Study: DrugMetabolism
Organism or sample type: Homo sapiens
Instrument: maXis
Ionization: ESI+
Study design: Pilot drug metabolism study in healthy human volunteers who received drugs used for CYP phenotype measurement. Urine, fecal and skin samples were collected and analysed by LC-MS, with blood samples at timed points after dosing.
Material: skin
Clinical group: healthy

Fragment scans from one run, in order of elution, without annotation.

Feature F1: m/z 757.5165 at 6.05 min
99.0803,3%
117.0873,3%
118.0899,2%
175.1322,2%
503.3101,2%
505.3460,2%
755.0336,4%
755.5089,3%
755.5438,5%
757.5172,100%

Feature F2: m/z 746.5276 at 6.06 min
117.0871,42%
157.1012,26%
175.1317,42%
186.1235,100%
215.1435,55%
244.1660,44%
273.1862,39%
302.2050,29%
389.2542,28%
744.8384,38%

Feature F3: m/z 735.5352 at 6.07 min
108.0834,56%
117.0878,71%
137.1032,57%
157.1198,30%
166.1231,39%
175.1316,100%
195.1465,34%
204.1537,37%
233.1741,88%
262.1968,49%

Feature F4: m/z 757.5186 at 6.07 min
99.0781,2%
115.0720,2%
175.1343,2%
186.1206,2%
563.3752,1%
621.4055,1%
755.0394,3%
755.4662,2%
755.5466,5%
757.5179,100%

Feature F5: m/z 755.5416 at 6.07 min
115.0705,45%
117.0918,71%
175.1323,63%
177.1151,61%
244.1659,64%
273.1896,69%
302.2100,62%
621.4211,53%
753.4864,46%
755.5430,100%

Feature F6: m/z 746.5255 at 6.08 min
117.0881,63%
175.1318,45%
186.1225,82%
215.1439,100%
244.1668,48%
273.1889,59%
302.2071,43%
331.2277,33%
447.2946,31%
505.3361,36%

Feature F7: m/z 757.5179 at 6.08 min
99.0752,1%
115.0729,1%
175.1322,1%
186.1175,1%
233.1760,1%
505.3385,3%
755.0436,3%
755.4913,2%
755.5478,5%
757.5172,100%

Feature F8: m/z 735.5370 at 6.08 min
99.0770,27%
108.0822,73%
117.0876,67%
137.1038,37%
166.1252,40%
175.1310,100%
204.1557,40%
233.1746,76%
262.1945,31%
291.2178,32%

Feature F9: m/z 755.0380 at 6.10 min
87.0389,34%
273.1865,40%
302.2039,73%
331.2134,39%
476.8470,34%
505.3318,37%
563.3725,50%
621.4128,37%
751.5399,73%
755.0389,100%

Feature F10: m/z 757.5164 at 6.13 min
117.0883,4%
175.1367,2%
215.1499,2%
337.1042,2%
411.3630,2%
753.5498,2%
755.0410,5%
755.5046,4%
755.5421,7%
757.5171,100%

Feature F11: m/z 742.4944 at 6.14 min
115.0734,13%
185.1147,13%
186.1227,20%
244.1671,23%
447.2975,10%
679.4581,10%
719.4901,11%
735.4885,10%
739.5777,13%
742.4939,100%

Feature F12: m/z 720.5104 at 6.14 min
87.0369,33%
99.0775,36%
108.0810,38%
115.0721,44%
137.1049,64%
157.1215,26%
175.1319,100%
233.1760,50%
291.2317,27%
717.4839,32%

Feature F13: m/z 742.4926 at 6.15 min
186.1250,13%
215.1398,14%
267.1746,15%
273.1851,11%
503.1106,11%
679.4651,13%
739.5168,12%
739.5738,32%
740.5108,15%
742.4941,100%

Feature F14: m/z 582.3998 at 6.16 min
243.2122,12%
295.2320,15%
337.1010,11%
558.0307,15%
562.5063,11%
579.0896,11%
579.4192,39%
580.3748,11%
580.4332,19%
582.4009,100%

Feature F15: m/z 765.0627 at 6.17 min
108.0827,41%
117.0870,76%
137.1057,44%
157.1203,45%
166.1252,34%
175.1309,100%
217.1075,32%
233.1738,84%
262.1981,33%
291.2177,41%

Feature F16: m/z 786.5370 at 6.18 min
175.1339,6%
233.1714,5%
365.1391,11%
505.3328,5%
783.5399,20%
783.6698,5%
783.8785,30%
784.2032,18%
784.5505,11%
786.5389,100%

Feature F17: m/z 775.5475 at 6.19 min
81.0271,41%
117.0862,63%
157.1006,48%
186.1238,73%
215.1448,57%
244.1644,100%
273.1901,73%
302.2096,59%
447.2936,44%
505.3354,49%

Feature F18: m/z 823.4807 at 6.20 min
81.0254,7%
159.1349,9%
232.1177,9%
233.1780,7%
767.4286,8%
819.5872,9%
820.5599,11%
820.6088,13%
821.5410,20%
823.4778,100%

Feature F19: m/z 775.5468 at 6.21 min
99.0773,45%
117.0874,57%
175.1309,74%
186.1234,93%
215.1451,100%
233.1747,46%
244.1671,91%
273.1883,80%
302.2081,48%
389.2495,49%

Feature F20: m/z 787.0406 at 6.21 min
233.1674,3%
365.1386,3%
588.5272,3%
783.5363,11%
783.8727,14%
784.2082,14%
784.5533,7%
785.0342,3%
785.5309,24%
787.0400,100%

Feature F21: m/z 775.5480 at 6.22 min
99.0767,41%
117.0876,63%
157.1199,40%
175.1305,70%
186.1227,100%
215.1451,87%
244.1658,80%
273.1868,74%
302.2084,50%
447.2965,47%

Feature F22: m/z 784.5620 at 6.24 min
175.1336,18%
186.1228,20%
215.1420,28%
233.1753,27%
302.2048,20%
505.3312,25%
563.3726,18%
766.5847,18%
781.5883,24%
784.5608,100%

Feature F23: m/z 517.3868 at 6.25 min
135.1096,3%
137.1043,5%
171.1193,3%
233.1141,36%
235.1316,8%
359.2242,3%
393.1288,3%
411.1089,4%
515.3902,11%
517.3866,100%

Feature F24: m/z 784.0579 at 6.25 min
117.0867,97%
175.1322,39%
186.1249,48%
215.1434,50%
302.2096,56%
365.1413,48%
621.4160,53%
737.4984,44%
782.5571,100%
784.0640,92%

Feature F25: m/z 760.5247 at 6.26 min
108.0821,58%
115.0718,55%
117.0879,65%
137.1038,51%
166.1240,33%
175.1313,67%
204.1539,34%
233.1756,100%
262.1990,40%
291.2160,31%

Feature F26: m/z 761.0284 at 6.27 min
99.0751,32%
108.0828,42%
117.0875,91%
137.1037,44%
166.1248,41%
175.1320,100%
204.1540,39%
233.1744,67%
262.1970,33%
291.2176,44%

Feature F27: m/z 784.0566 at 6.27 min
117.0866,67%
137.1015,72%
175.1318,50%
186.1205,63%
206.1365,55%
215.1701,46%
365.1332,65%
563.3787,56%
679.4573,65%
784.0576,100%

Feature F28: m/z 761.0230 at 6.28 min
87.0402,44%
108.0817,55%
117.0873,80%
137.1056,43%
166.1270,43%
175.1309,100%
204.1518,44%
233.1751,96%
262.1960,33%
291.2142,43%

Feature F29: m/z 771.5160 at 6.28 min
175.1302,23%
186.1240,26%
215.1426,29%
244.1675,18%
447.2979,20%
505.3386,30%
563.3749,22%
737.4994,17%
769.6762,63%
771.5135,100%

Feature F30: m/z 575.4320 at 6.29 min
133.0822,8%
189.1089,8%
259.1728,9%
319.1885,36%
337.0984,9%
493.4088,19%
572.0385,13%
573.3353,7%
573.4055,17%
575.4318,100%

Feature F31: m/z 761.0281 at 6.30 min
87.0384,22%
108.0812,28%
117.0893,75%
137.1040,34%
157.1213,34%
166.1276,21%
175.1309,100%
195.1486,23%
200.1242,32%
233.1745,61%

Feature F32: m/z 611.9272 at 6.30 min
177.1592,28%
189.1098,29%
337.1052,27%
355.9322,26%
407.3749,25%
423.3644,69%
425.3795,53%
609.3571,29%
609.4680,25%
611.9253,100%

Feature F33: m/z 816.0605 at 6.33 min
338.1150,6%
356.3625,5%
634.5785,8%
652.5769,10%
653.5905,17%
812.6411,6%
813.0844,8%
813.5994,13%
814.5568,50%
816.0642,100%

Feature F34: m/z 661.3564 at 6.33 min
163.1069,8%
177.1123,8%
261.1487,7%
365.1342,9%
411.3593,7%
607.3985,13%
658.4348,8%
659.4182,7%
659.4951,34%
661.3570,100%

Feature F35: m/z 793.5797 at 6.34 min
99.0751,30%
108.0827,55%
115.0741,33%
117.0890,76%
137.1027,27%
157.1203,63%
166.1251,47%
175.1310,100%
204.1503,58%
291.2206,44%

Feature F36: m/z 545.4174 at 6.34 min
95.0844,4%
143.0830,3%
171.1376,6%
247.0549,3%
261.1469,41%
262.1297,3%
297.0973,3%
543.4110,4%
543.5616,4%
545.4183,100%

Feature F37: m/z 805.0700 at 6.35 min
117.0867,55%
157.1195,45%
175.1321,70%
186.1237,100%
215.1435,97%
244.1665,68%
273.1872,59%
302.2105,67%
505.3340,54%
563.3726,59%

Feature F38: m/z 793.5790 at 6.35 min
99.0767,54%
108.0819,43%
115.0699,44%
117.0883,66%
137.1039,51%
166.1242,42%
175.1309,86%
233.1762,100%
291.2189,50%
349.2620,41%

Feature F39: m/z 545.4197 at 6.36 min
99.0410,9%
123.0812,6%
145.1001,6%
228.8188,6%
244.1606,8%
261.1444,58%
328.2061,6%
351.2296,6%
543.3926,6%
545.4161,100%

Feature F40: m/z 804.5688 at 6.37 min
117.0862,72%
175.1310,57%
186.1231,100%
215.1449,61%
244.1654,53%
273.1884,59%
302.2079,74%
389.2532,58%
447.2948,63%
563.3754,52%

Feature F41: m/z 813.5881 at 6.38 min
186.1250,55%
215.1452,65%
273.1893,42%
389.2679,57%
621.4211,92%
652.5871,47%
679.4545,70%
735.5247,97%
736.5195,49%
813.5883,100%

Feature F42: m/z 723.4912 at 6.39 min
233.1735,17%
495.2676,25%
551.3309,43%
607.3912,66%
608.3918,21%
647.4753,22%
663.4529,100%
664.4548,36%
665.4620,17%
685.4372,18%

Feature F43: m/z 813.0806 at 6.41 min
186.1221,37%
331.2202,29%
447.2950,36%
621.4209,37%
634.5824,26%
652.5765,45%
679.4608,31%
735.5125,43%
805.0643,28%
813.0776,100%

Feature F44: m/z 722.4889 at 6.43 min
495.2665,18%
496.2690,7%
551.3295,23%
552.3327,10%
607.3914,36%
608.3967,16%
663.4540,100%
664.4563,43%
665.4575,9%
685.4371,12%

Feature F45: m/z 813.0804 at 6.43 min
175.1344,43%
302.2019,36%
331.2140,45%
389.2493,34%
563.3755,33%
621.4169,40%
652.5871,85%
679.4617,45%
737.4874,48%
813.0856,100%

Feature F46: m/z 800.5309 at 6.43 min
186.1224,29%
215.1455,25%
233.1726,20%
244.1688,25%
302.2067,15%
447.2953,17%
563.3781,23%
621.4240,17%
679.4599,20%
800.5348,100%

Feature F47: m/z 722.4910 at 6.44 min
439.2029,6%
495.2683,14%
551.3290,20%
552.3318,8%
607.3912,31%
608.3927,14%
663.4524,100%
664.4565,48%
665.4603,10%
685.4395,12%

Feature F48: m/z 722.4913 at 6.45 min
495.2689,15%
496.2696,6%
551.3305,21%
552.3304,8%
607.3912,30%
608.3932,12%
663.4521,100%
664.4565,52%
665.4615,7%
685.4375,8%

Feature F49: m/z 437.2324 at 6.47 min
112.1169,4%
125.0960,4%
146.1052,5%
196.0347,4%
257.2268,7%
284.2458,6%
349.9466,4%
394.2886,4%
435.2095,5%
437.2318,100%

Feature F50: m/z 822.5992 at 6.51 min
87.0398,25%
108.0832,39%
115.0718,36%
117.0866,70%
137.1051,47%
157.1192,24%
175.1320,65%
233.1731,100%
262.1971,32%
291.2152,44%

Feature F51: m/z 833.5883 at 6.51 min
157.1226,29%
175.1337,44%
186.1226,66%
243.1573,36%
244.1655,71%
302.2087,36%
389.2547,39%
437.2289,100%
447.2965,38%
506.3403,35%

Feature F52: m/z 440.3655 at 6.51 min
123.1103,13%
255.2113,81%
256.2173,15%
284.2485,19%
287.2037,13%
297.2567,20%
367.3349,77%
368.3396,13%
425.3423,19%
440.3680,100%

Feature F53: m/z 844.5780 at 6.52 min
115.0718,4%
117.1112,3%
175.1325,4%
437.2358,3%
503.3091,3%
505.3562,3%
841.6436,3%
842.1258,4%
842.5920,9%
844.5800,100%

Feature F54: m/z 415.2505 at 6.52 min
109.0976,17%
148.9864,100%
171.1042,12%
177.1642,8%
199.1484,8%
215.0543,11%
271.2391,9%
274.2608,9%
413.3781,10%
415.2530,13%

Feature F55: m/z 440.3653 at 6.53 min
255.2101,44%
256.2147,8%
284.2501,13%
287.2039,6%
367.3354,30%
368.3409,11%
407.3321,15%
425.3404,18%
438.2372,12%
440.3640,100%

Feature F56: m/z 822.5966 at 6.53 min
108.0821,50%
115.0727,33%
117.0881,57%
137.1059,33%
166.1264,53%
175.1322,100%
233.1745,89%
262.1971,40%
291.2156,72%
349.2592,32%

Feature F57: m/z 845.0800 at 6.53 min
215.1464,3%
233.1776,4%
273.1902,4%
317.8902,3%
563.3699,4%
841.5749,3%
842.0975,9%
842.6008,10%
843.5732,29%
845.0822,100%

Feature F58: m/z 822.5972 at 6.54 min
108.0825,35%
117.0876,59%
137.1053,31%
157.1205,31%
166.1272,31%
175.1322,100%
204.1540,32%
233.1748,78%
262.1961,51%
291.2178,36%

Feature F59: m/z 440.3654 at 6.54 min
159.1149,10%
255.2084,42%
256.2151,18%
284.2486,9%
287.1973,13%
367.3335,63%
368.3414,12%
425.3398,18%
438.2363,19%
440.3672,100%

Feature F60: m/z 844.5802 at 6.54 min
186.1236,3%
215.1415,4%
233.1727,3%
505.3356,4%
563.3820,3%
679.4617,4%
842.1119,9%
842.5841,3%
842.6169,5%
844.5792,100%
